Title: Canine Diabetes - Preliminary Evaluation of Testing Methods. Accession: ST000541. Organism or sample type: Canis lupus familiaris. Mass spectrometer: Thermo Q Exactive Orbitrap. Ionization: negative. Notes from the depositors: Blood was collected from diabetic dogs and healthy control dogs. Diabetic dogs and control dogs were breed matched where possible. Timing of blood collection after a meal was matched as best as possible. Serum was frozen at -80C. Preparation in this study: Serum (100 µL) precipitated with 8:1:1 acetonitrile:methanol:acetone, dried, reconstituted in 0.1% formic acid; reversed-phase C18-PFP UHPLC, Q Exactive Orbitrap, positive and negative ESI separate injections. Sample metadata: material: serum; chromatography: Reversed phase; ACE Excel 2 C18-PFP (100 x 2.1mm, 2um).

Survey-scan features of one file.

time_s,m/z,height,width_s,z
774,214.0509,3.4e4,3,-
775,500.2783,4.1e5,3,1
775,112.9986,1.4e5,6,-
775,279.1963,1.0e5,3,-
775,229.1807,3.9e4,4,-
775,524.2781,4.5e4,3,-
776,249.1130,1.2e5,3,-
776,263.1651,1.1e5,3,-
776,120.9077,4.1e4,72,-
777,383.2414,3.2e5,3,1
777,351.2307,1.1e5,3,-
777,285.2072,1.0e5,3,-
777,118.9237,8.6e4,39,-
778,101.9410,5.2e4,80,-
779,632.3179,9.0e4,4,1
779,554.3019,5.9e4,4,-
779,636.2614,3.9e4,3,-
779,90.9802,3.2e4,74,-
780,295.1549,2.5e5,3,-
780,656.3184,1.0e5,3,-
780,578.3022,6.2e4,3,-
780,309.2070,4.5e4,3,-
780,660.2615,3.4e4,4,-
781,243.1962,4.1e4,3,-
782,524.2778,6.1e4,3,-
782,544.2655,5.1e4,3,-
782,116.9600,3.4e4,6,-
783,526.3152,4.7e4,3,-
785,255.1600,1.1e5,3,-
785,92.0837,3.7e4,4,-
786,313.2382,7.2e4,3,-
787,265.1476,3.7e5,9,1
787,612.3303,8.2e4,3,-
787,171.9317,3.9e4,27,-
787,119.9075,3.6e5,71,-
787,632.3179,3.1e5,4,1
787,554.3016,2.1e5,4,1
787,656.3180,1.7e5,3,1
787,165.8944,1.7e5,64,-
787,636.2609,1.6e5,4,1
787,121.9046,1.1e5,71,-
787,578.3017,1.1e5,4,1
787,660.2610,9.2e4,4,1
787,174.9260,6.8e4,68,1
787,147.9267,6.5e4,208,-
787,504.3076,5.6e4,4,-
787,164.8971,5.1e4,52,-
787,526.2928,4.4e4,3,-
787,130.9359,4.2e4,49,-
787,700.3053,3.9e4,4,-
787,171.9469,3.7e4,44,-
787,528.3092,3.1e4,6,-
787,712.2618,3.0e4,4,-
788,361.1634,6.8e4,3,-
788,622.2892,3.2e4,3,-
790,297.1527,1.2e5,25,-
791,295.2276,2.6e5,4,-
791,224.0927,2.2e5,3,-
792,266.1032,7.3e4,5,-
793,614.3461,4.6e4,3,-
794,277.1806,2.5e5,3,1
794,112.9986,1.3e5,20,-
795,452.2788,3.2e4,3,-
796,313.2383,8.9e4,4,1
796,239.0677,5.1e4,3,-
796,552.3307,3.9e4,4,-
796,347.1991,3.3e4,4,-
797,271.2277,2.2e5,3,-
798,90.9332,9.5e4,48,-
799,590.3457,7.6e4,4,-
800,614.3459,1.1e5,4,1
800,271.0642,6.2e4,3,-
800,300.0669,5.7e4,3,-
801,241.1808,8.8e4,4,-
801,118.9232,3.3e4,8,-
801,116.7951,2.8e4,10,-
803,608.3180,6.1e4,4,1
803,92.0839,4.5e4,5,-
803,612.2611,4.2e4,4,-
803,271.2278,3.9e4,3,-
803,530.3015,3.7e4,4,-
804,321.1738,2.8e4,8,-
804,311.2225,1.6e5,3,-
805,299.2225,4.4e4,3,-
806,140.9861,1.7e5,419,-
807,452.2782,2.1e5,3,1
807,269.1310,1.3e5,51,-
807,92.0837,3.7e4,3,-
808,590.3459,2.7e5,4,1
808,478.2937,6.1e4,4,-
808,246.8861,5.4e4,101,-
809,271.2278,3.5e4,3,-
810,309.1738,9.8e4,9,1
811,112.9986,1.3e5,135,-
812,345.1317,8.3e4,2,-
813,297.2434,1.5e5,3,-
813,137.8981,3.3e4,121,-
814,608.3179,3.6e5,5,1
814,612.2608,3.4e5,5,1
814,530.3017,2.5e5,5,1
814,480.3055,6.8e4,5,-
814,676.3058,5.6e4,5,-
814,680.2477,4.9e4,5,1
814,688.2605,4.4e4,5,-
814,598.2906,4.3e4,4,-
815,528.3096,1.1e5,3,-
815,634.3329,3.8e4,6,-
816,295.2276,2.4e5,3,1
817,145.9416,1.2e5,207,-
817,362.8752,7.6e4,168,-
817,271.2278,3.3e4,4,-
818,478.2939,4.0e5,4,1
818,353.2003,5.9e4,8,1
819,299.9189,4.6e4,109,-
819,259.0359,3.6e4,4,-
820,92.0250,1.6e5,64,-
821,313.2384,4.9e4,4,-
821,256.0979,4.7e4,3,-
821,616.3626,3.5e4,3,-
823,311.1685,3.1e5,29,-
823,117.0606,3.8e4,7,-
823,397.2261,3.1e4,11,-
824,638.2764,2.1e5,5,1
824,634.3334,2.1e5,5,1
824,556.3173,1.3e5,4,1
824,506.3210,4.6e4,4,-
824,706.2645,3.4e4,4,1
824,702.3212,3.1e4,4,-
825,714.2770,3.3e4,4,-
826,312.1716,7.1e4,29,-
826,271.2278,4.3e4,3,-
827,187.9418,8.6e4,163,-
827,222.0771,4.2e4,3,-
829,92.0835,5.0e4,7,-
829,285.2439,3.0e4,3,-
829,90.9331,9.0e4,70,-
829,616.3617,8.9e4,4,-
833,313.2385,6.3e4,3,-
833,232.9322,5.2e4,133,-
833,297.2433,4.5e4,4,-
833,166.0398,4.2e4,3,-
833,167.0374,3.9e4,3,-
833,433.1024,3.8e4,3,-
833,117.0603,3.1e4,4,-
833,211.0462,2.8e4,2,-
834,243.1963,4.4e4,6,-
834,554.3464,3.5e4,9,-
838,271.2277,3.6e4,3,-
838,552.3666,3.3e4,5,-
838,99.9254,2.8e5,96,-
838,224.0617,3.1e4,19,-
839,231.9315,3.2e5,189,-
840,592.3613,4.4e4,4,-
841,824.5452,4.4e4,113,-
843,189.9314,1.8e5,236,-
843,257.9190,3.1e4,145,-
843,138.0672,3.0e4,8,-
845,554.3460,1.4e5,5,1
845,291.1601,6.0e4,5,-
848,208.0541,3.6e4,79,-
849,361.2052,1.4e5,3,-
849,116.8952,1.1e5,27,-
849,120.9965,8.6e4,3,-
851,271.2277,7.1e4,3,-
852,509.1240,8.8e4,55,-
853,195.9057,4.1e4,64,-
853,193.9327,3.1e4,118,-
853,745.5505,1.1e5,52,-
853,92.0842,5.8e4,12,-
853,186.0785,3.2e4,5,-
853,95.0249,3.2e4,17,-
853,119.9241,3.0e4,81,-
854,212.9107,1.2e5,70,-
854,738.5076,5.1e4,39,1
854,210.8210,3.0e4,53,-
855,299.2590,2.5e5,3,1
855,116.7946,3.8e4,12,-
855,239.0593,3.2e4,9,-
856,325.1840,2.5e5,33,1
856,257.8581,4.9e4,109,-
856,261.8618,3.0e4,12,-
857,480.3095,7.9e4,4,-
857,290.8535,4.5e4,137,-
857,293.1786,1.5e5,12,1
858,117.0607,5.1e4,11,-
858,816.5772,3.7e4,91,-
858,813.5860,3.7e4,56,-
859,116.8939,1.2e5,20,-
859,269.2121,3.4e4,3,-
860,299.2589,3.1e5,3,1
862,116.9614,1.2e5,20,-
862,746.5566,4.1e4,44,-
862,142.0409,2.9e4,7,-
862,802.5601,2.0e5,113,1
862,828.5740,1.1e5,116,-
862,885.5499,4.4e4,41,-
862,291.1600,3.6e4,3,-
863,874.4906,3.1e4,12,-
864,838.5975,8.1e4,113,-
865,827.5640,7.6e4,98,-
